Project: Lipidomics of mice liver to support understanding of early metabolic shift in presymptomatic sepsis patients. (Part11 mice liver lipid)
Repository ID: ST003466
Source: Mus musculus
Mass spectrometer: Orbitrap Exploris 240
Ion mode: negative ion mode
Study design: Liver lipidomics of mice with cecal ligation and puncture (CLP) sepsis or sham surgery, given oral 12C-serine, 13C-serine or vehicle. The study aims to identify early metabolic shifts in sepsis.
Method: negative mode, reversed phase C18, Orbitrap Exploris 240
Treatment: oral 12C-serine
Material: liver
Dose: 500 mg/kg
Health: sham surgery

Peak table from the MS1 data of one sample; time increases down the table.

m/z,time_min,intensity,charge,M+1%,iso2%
441.095,2.21,7.2e4,-,-,-
699.122,2.21,7.1e4,1,25,-
451.163,2.21,4.8e4,-,-,-
474.103,2.22,1.1e5,1,30,62
433.190,2.22,9.8e4,-,-,-
422.132,2.22,8.9e4,-,-,-
557.236,2.22,8.1e4,1,32,-
404.163,2.22,7.0e4,-,-,-
761.093,2.22,5.5e4,-,-,-
524.085,2.22,5.2e4,-,-,-
751.477,2.22,5.0e4,-,-,-
464.074,2.23,1.6e5,1,20,108
468.068,2.23,5.4e4,-,-,-
228.960,2.27,1.7e5,-,-,-
222.985,2.29,4.9e4,-,-,-
582.377,2.31,9.3e4,-,-,-
261.892,2.31,5.6e4,-,-,-
464.314,2.32,5.2e4,-,-,-
577.085,2.33,9.0e4,1,33,-
461.116,2.37,1.2e5,1,37,21
424.156,2.37,1.0e5,1,34,-
607.136,2.37,8.6e4,-,-,-
737.094,2.37,7.9e4,-,-,-
675.122,2.37,7.0e4,-,-,-
499.123,2.37,6.3e4,-,-,-
507.121,2.37,5.7e4,1,53,-
485.214,2.37,5.0e4,-,-,-
279.233,2.38,1.9e5,1,22,-
380.165,2.38,1.7e5,1,27,-
450.103,2.38,1.7e5,1,19,69
413.212,2.38,1.3e5,-,-,-
444.068,2.38,1.2e5,1,32,-
421.138,2.38,1.1e5,1,35,-
642.395,2.38,9.3e4,-,-,-
533.237,2.38,8.7e4,1,41,-
500.086,2.38,8.1e4,-,-,-
727.476,2.38,7.8e4,1,37,-
539.149,2.38,7.6e4,-,-,-
502.083,2.38,7.0e4,-,-,-
725.424,2.38,6.8e4,-,-,-
441.118,2.38,6.6e4,-,-,-
415.097,2.38,6.5e4,-,-,-
413.100,2.38,6.3e4,-,-,-
675.442,2.38,6.1e4,-,-,-
805.081,2.38,5.6e4,-,-,-
669.107,2.38,5.3e4,-,-,-
388.874,2.38,5.0e4,-,-,-
558.992,2.38,4.7e4,-,-,-
439.117,2.38,4.7e4,-,-,-
560.990,2.39,5.9e4,-,-,-
229.920,2.41,6.1e4,-,-,-
494.325,2.42,6.1e4,-,-,-
419.180,2.51,1.8e5,1,29,-
205.840,2.54,1.9e5,-,-,-
259.816,2.55,4.7e4,-,-,-
255.770,2.56,4.9e4,-,-,-
203.978,2.56,4.6e4,-,-,-
220.814,2.57,4.7e4,-,-,-
257.819,2.67,1.2e5,-,-,-
234.761,2.71,7.1e4,-,-,-
560.819,2.71,5.4e4,-,-,-
231.917,2.72,4.7e4,-,-,-
230.766,2.75,5.6e4,-,-,-
419.180,2.79,1.7e5,1,34,-
596.393,2.79,9.0e4,1,41,-
221.842,2.80,2.5e5,-,-,-
255.822,2.80,1.3e5,-,-,-
271.007,2.80,8.9e4,-,-,-
313.054,2.80,6.5e4,-,-,-
254.957,2.81,1.3e5,-,-,-
204.974,2.83,1.6e5,-,-,-
207.837,2.88,1.7e5,-,-,-
232.764,2.88,9.1e4,-,-,-
228.846,2.88,5.7e4,-,-,-
215.868,2.89,1.4e5,-,-,-
217.866,2.89,8.3e4,-,-,-
209.834,2.90,6.9e4,-,-,-
725.122,2.91,8.5e4,-,-,-
261.892,2.91,7.2e4,-,-,-
726.123,2.91,6.7e4,1,57,-
295.043,2.92,5.7e4,-,-,-
508.341,2.93,6.9e4,-,-,-
518.143,2.98,1.8e5,1,23,81
505.172,2.99,9.9e4,1,37,34
517.277,2.99,7.3e4,-,-,-
296.882,2.99,6.5e4,-,-,-
492.194,3.00,2.3e5,1,25,27
445.275,3.00,1.9e5,1,20,-
321.904,3.00,1.2e5,-,-,-
502.223,3.00,9.4e4,-,-,-
523.252,3.00,7.7e4,-,-,-
393.277,3.00,7.0e4,-,-,-
486.160,3.00,6.5e4,-,-,-
457.298,3.00,5.0e4,-,-,-
426.103,3.01,1.2e5,1,20,65
417.118,3.01,8.7e4,-,-,-
651.123,3.01,7.7e4,-,-,-
583.136,3.01,7.6e4,-,-,-
415.118,3.01,6.8e4,-,-,-
440.155,3.01,5.9e4,-,-,-
515.148,3.01,4.8e4,-,-,-
411.119,3.01,4.8e4,-,-,-
594.395,3.02,2.0e5,1,32,-
417.207,3.02,1.8e5,1,19,-
421.226,3.02,1.5e5,-,-,-
397.138,3.02,1.4e5,1,23,-
420.068,3.02,1.2e5,1,20,-
476.086,3.02,1.1e5,-,-,-
255.233,3.02,1.0e5,-,-,-
400.156,3.02,1.0e5,-,-,-
677.424,3.02,9.4e4,1,47,-
389.212,3.02,8.4e4,-,-,-
478.083,3.02,8.4e4,-,-,-
713.094,3.02,8.4e4,-,-,-
430.860,3.02,7.3e4,-,-,-
703.477,3.02,7.0e4,1,42,-
491.359,3.02,6.9e4,-,-,-
219.892,3.02,6.7e4,-,-,-
414.119,3.02,5.8e4,-,-,-
212.911,3.02,5.1e4,-,-,-
712.373,3.02,4.8e4,-,-,-
781.081,3.02,4.7e4,-,-,-
509.236,3.03,6.7e4,-,-,-
242.898,3.06,4.7e4,-,-,-
252.997,3.09,1.1e5,-,-,-
502.137,3.09,8.9e4,1,27,71
261.892,3.09,6.5e4,-,-,-
465.247,3.09,5.6e4,-,-,-
512.166,3.09,4.8e4,-,-,-
545.271,3.10,1.8e5,-,-,-
480.170,3.11,9.5e4,-,-,-
424.911,3.11,7.0e4,-,-,-
514.223,3.11,6.2e4,-,-,-
492.899,3.11,5.1e4,-,-,-
505.172,3.12,2.3e5,1,22,47
203.087,3.12,2.2e5,-,-,-
486.159,3.12,1.9e5,1,32,-
543.145,3.12,1.2e5,-,-,-
576.863,3.12,1.1e5,-,-,-
201.071,3.12,1.1e5,-,-,-
533.182,3.12,9.0e4,-,-,-
863.455,3.12,7.6e4,-,-,-
205.988,3.12,6.3e4,-,-,-
299.919,3.12,6.0e4,-,-,-
638.198,3.12,5.9e4,-,-,-
361.889,3.12,5.7e4,-,-,-
760.543,3.12,5.1e4,-,-,-
530.806,3.12,4.7e4,-,-,-
310.931,3.13,2.5e5,-,-,-
739.567,3.13,1.9e5,1,52,-
265.148,3.13,1.7e5,-,-,-
671.215,3.13,1.7e5,1,39,-
700.168,3.13,1.7e5,-,-,-
772.453,3.13,1.5e5,1,50,-
235.926,3.13,1.4e5,-,-,-
517.186,3.13,1.4e5,1,46,103
535.181,3.13,1.4e5,-,-,-
343.994,3.13,1.4e5,-,-,-
529.184,3.13,1.0e5,-,-,-
1005.499,3.13,1.0e5,-,-,-
353.200,3.13,9.8e4,-,-,-
203.074,3.13,9.8e4,-,-,-
446.906,3.13,9.5e4,-,-,-
532.182,3.13,9.5e4,-,-,-
521.188,3.13,8.2e4,1,32,-
417.112,3.13,7.4e4,-,-,-
612.315,3.13,6.7e4,-,-,-
501.191,3.13,6.6e4,-,-,-
294.953,3.13,6.1e4,-,-,-
497.193,3.13,5.9e4,-,-,-
807.096,3.13,5.5e4,-,-,-
592.837,3.13,5.5e4,-,-,-
531.228,3.13,5.5e4,-,-,-
660.825,3.13,5.1e4,-,-,-
452.844,3.13,5.1e4,-,-,-
603.228,3.14,2.5e5,1,28,-
248.900,3.14,2.4e5,-,-,-
291.200,3.14,2.2e5,-,-,-
791.583,3.14,2.1e5,-,-,-
859.459,3.14,1.9e5,1,70,77
281.249,3.14,1.7e5,-,-,-
403.306,3.14,1.7e5,-,-,-
457.297,3.14,1.7e5,1,32,-
857.462,3.14,1.6e5,1,74,-
377.273,3.14,1.6e5,1,23,-
843.490,3.14,1.4e5,-,-,-
293.179,3.14,1.3e5,-,-,-
305.215,3.14,1.2e5,-,-,-
531.185,3.14,1.2e5,-,-,-
840.487,3.14,1.2e5,-,-,-
516.186,3.14,1.1e5,-,-,-
677.139,3.14,1.1e5,-,-,-
841.489,3.14,1.1e5,-,-,-
609.152,3.14,1.1e5,-,-,-
309.174,3.14,1.1e5,-,-,-
446.845,3.14,1.0e5,-,-,-
456.862,3.14,8.9e4,-,-,-
513.187,3.14,8.3e4,-,-,-
500.192,3.14,7.9e4,-,-,-
709.520,3.14,7.8e4,-,-,-
524.850,3.14,7.6e4,3,97,-
356.923,3.14,7.4e4,-,-,-
415.115,3.14,7.0e4,-,-,-
514.893,3.14,6.9e4,-,-,-
514.833,3.14,6.7e4,-,-,-
503.191,3.14,6.5e4,-,-,-
739.109,3.14,6.5e4,-,-,-
513.262,3.14,6.4e4,-,-,-
381.231,3.14,6.1e4,-,-,-
397.226,3.14,6.1e4,-,-,-
254.917,3.14,5.9e4,-,-,-
455.318,3.14,5.9e4,-,-,-
706.184,3.14,4.8e4,-,-,-
508.281,3.14,4.7e4,-,-,-
508.876,3.15,2.2e5,-,-,-
491.359,3.15,1.4e5,1,30,-
255.233,3.15,1.2e5,-,-,-
316.887,3.15,1.2e5,-,-,-
443.223,3.15,1.1e5,-,-,-
487.322,3.15,9.8e4,1,36,-
768.155,3.15,8.4e4,-,-,-
384.875,3.15,6.7e4,-,-,-
530.187,3.15,5.8e4,-,-,-
344.135,3.15,5.5e4,-,-,-
337.205,3.15,4.8e4,-,-,-
759.539,3.17,1.2e5,-,-,-
212.929,3.17,6.9e4,-,-,-
449.312,3.17,6.0e4,-,-,-
489.281,3.17,5.9e4,-,-,-
560.182,3.17,5.7e4,-,-,-
248.849,3.17,5.3e4,-,-,-
811.570,3.17,5.0e4,-,-,-
522.136,3.18,2.4e5,1,23,-
541.147,3.18,1.7e5,1,30,-
410.176,3.18,1.6e5,-,-,-
517.277,3.18,1.3e5,-,-,-
528.187,3.18,5.7e4,-,-,-
516.147,3.18,5.6e4,-,-,-
444.087,3.18,5.3e4,-,-,-
545.271,3.19,1.6e5,1,32,-
300.902,3.19,7.0e4,-,-,-
442.090,3.19,5.5e4,-,-,-
246.965,3.19,4.9e4,-,-,-
465.247,3.22,6.1e4,-,-,-
706.821,3.23,6.1e4,-,-,-
651.103,3.25,7.5e4,1,48,-
736.519,3.28,9.5e4,1,44,-
504.135,3.31,7.9e4,-,-,-
211.949,3.31,4.8e4,-,-,-
839.487,3.41,9.4e4,1,41,-
225.798,3.45,6.5e4,-,-,-
220.814,3.45,5.8e4,-,-,-
305.936,3.45,4.9e4,-,-,-
815.486,3.50,8.1e4,1,55,-
368.889,3.51,6.8e4,-,-,-
259.934,3.52,6.8e4,-,-,-
230.843,3.58,5.3e4,-,-,-
303.939,3.61,6.8e4,-,-,-
218.817,3.61,5.7e4,-,-,-
882.550,3.65,5.4e4,1,70,-
232.915,3.69,8.9e4,-,-,-
860.565,3.70,5.3e4,1,54,-
205.840,3.71,2.6e5,-,-,-
834.550,3.71,9.2e4,-,-,-
228.846,3.71,7.7e4,-,-,-
209.834,3.71,7.4e4,-,-,-
225.897,3.71,7.0e4,-,-,-
1063.446,3.72,1.0e5,1,54,-
239.949,3.72,8.6e4,-,-,-
538.411,3.72,6.8e4,1,41,-
416.074,3.72,6.6e4,-,-,-
535.289,3.72,5.5e4,-,-,-
995.460,3.73,1.6e5,1,57,-
935.460,3.73,1.0e5,1,63,-
799.141,3.73,8.3e4,1,65,48
1001.477,3.73,7.0e4,1,82,-
985.445,3.73,5.2e4,-,-,-
818.556,3.73,4.9e4,-,-,-
923.461,3.73,4.8e4,1,46,-
590.446,3.74,1.1e5,1,24,-
578.141,3.78,1.2e5,1,57,51
443.247,3.79,1.4e5,1,23,-
568.112,3.79,1.2e5,1,30,60
200.859,3.80,8.5e4,-,-,-
791.486,3.83,1.5e5,1,44,-
794.498,3.83,7.0e4,1,52,-
858.551,3.84,6.3e4,1,57,-
605.406,3.88,5.5e4,-,-,-
418.071,3.93,5.5e4,-,-,-
879.503,3.95,5.7e4,1,51,-
602.446,3.96,1.5e5,1,34,-
560.435,3.97,1.4e5,1,27,-
867.517,4.00,1.5e5,1,60,-
221.889,4.00,6.2e4,-,-,-
566.835,4.00,5.0e4,-,-,-
412.192,4.01,2.5e5,1,30,-
495.221,4.01,2.3e5,1,30,-
445.239,4.01,1.3e5,-,-,-
421.226,4.01,8.8e4,1,17,-
454.134,4.01,7.9e4,1,32,74
537.268,4.01,7.6e4,-,-,-
491.359,4.01,6.6e4,-,-,-
219.892,4.01,6.5e4,-,-,-
504.115,4.01,6.4e4,-,-,-
445.149,4.01,6.2e4,-,-,-
428.187,4.01,5.7e4,-,-,-
283.264,4.01,5.6e4,-,-,-
443.149,4.01,5.5e4,-,-,-
417.243,4.01,5.3e4,-,-,-
489.246,4.01,4.8e4,-,-,-
383.189,4.02,2.1e5,1,40,14
402.163,4.02,1.7e5,1,28,37
425.169,4.02,9.7e4,-,-,-
448.099,4.02,9.7e4,1,24,-
731.508,4.02,6.3e4,1,59,-
885.489,4.04,1.6e5,1,51,-
947.459,4.04,9.1e4,1,56,-
887.464,4.04,7.1e4,1,46,-
1015.447,4.05,7.4e4,1,42,-
953.476,4.05,5.6e4,1,82,-
855.502,4.07,9.0e4,1,43,-
510.197,4.10,1.3e5,1,22,47
548.171,4.10,9.5e4,-,-,-
546.174,4.10,8.6e4,1,31,-
764.550,4.11,1.5e5,1,40,-
460.875,4.14,5.5e4,-,-,-
244.895,4.16,4.9e4,-,-,-
607.421,4.20,7.0e4,1,40,-
604.461,4.23,1.4e5,1,42,-
793.502,4.26,1.7e5,1,56,19
867.516,4.31,1.8e5,1,47,-
200.859,4.32,1.0e5,-,-,-
843.516,4.32,9.5e4,1,48,-
616.462,4.34,6.8e4,1,40,-
819.518,4.35,6.0e4,1,58,-
855.502,4.42,7.9e4,1,53,-
498.848,4.48,5.9e4,-,-,-
574.451,4.49,2.4e5,1,31,11
346.177,4.49,1.4e5,1,26,-
818.487,4.49,5.2e4,-,-,-
822.529,4.55,6.4e4,-,-,-
831.502,4.56,1.0e5,1,41,-
334.939,4.59,5.5e4,-,-,-
560.819,4.61,5.0e4,-,-,-
621.437,4.62,6.3e4,1,29,-
618.477,4.63,1.9e5,1,39,-
574.451,4.64,1.3e5,1,34,-
616.461,4.64,6.3e4,-,-,-
869.533,4.65,5.4e4,1,83,-
855.502,4.65,4.8e4,1,47,-
881.518,4.66,2.4e5,1,50,-
230.843,4.68,5.2e4,-,-,-
858.550,4.70,5.6e4,1,51,-
200.859,4.71,7.3e4,-,-,-
872.544,4.72,1.8e5,1,50,22
644.850,4.72,6.2e4,-,-,-
604.461,4.72,5.5e4,-,-,-
795.518,4.73,4.9e4,1,80,-
683.438,4.75,5.2e4,1,51,-
489.829,4.78,5.0e4,-,-,-
618.477,4.80,2.4e5,1,36,12
822.528,4.81,1.4e5,1,40,14
278.828,4.81,5.7e4,-,-,-
887.505,4.83,1.0e5,1,55,-
881.518,4.83,8.9e4,-,-,-
949.475,4.83,6.5e4,1,64,-
278.908,4.86,6.4e4,-,-,-
407.295,4.88,9.6e4,1,38,-
200.859,4.89,5.6e4,-,-,-
743.486,4.90,1.0e5,1,54,-
799.532,4.97,7.9e4,1,33,-
228.846,5.01,6.9e4,-,-,-
225.798,5.01,5.0e4,-,-,-
922.559,5.02,1.4e5,1,70,24
852.479,5.02,6.0e4,1,40,-
566.442,5.02,5.6e4,-,-,-
745.501,5.02,4.8e4,-,-,-
218.817,5.04,7.7e4,-,-,-
916.531,5.05,1.1e5,1,40,-
242.898,5.06,7.7e4,-,-,-
220.814,5.07,8.2e4,-,-,-
446.376,5.08,6.1e4,1,26,-
821.532,5.11,6.1e4,-,-,-
734.476,5.12,1.4e5,1,45,-
795.518,5.13,1.7e5,1,52,17
225.897,5.14,1.2e5,-,-,-
200.859,5.14,1.1e5,-,-,-
695.130,5.14,7.8e4,1,61,40
299.866,5.14,6.7e4,-,-,-
352.854,5.14,6.1e4,-,-,-
890.516,5.15,5.4e4,1,68,-
409.311,5.16,1.9e5,1,32,-
837.489,5.16,7.5e4,1,43,-
949.505,5.17,6.3e4,1,45,-
1090.478,5.23,4.8e4,-,-,-
954.501,5.24,1.8e5,1,61,-
960.518,5.24,9.6e4,1,57,-
876.507,5.24,5.2e4,1,80,-
1022.490,5.25,1.2e5,1,56,-
814.516,5.25,9.5e4,1,54,51
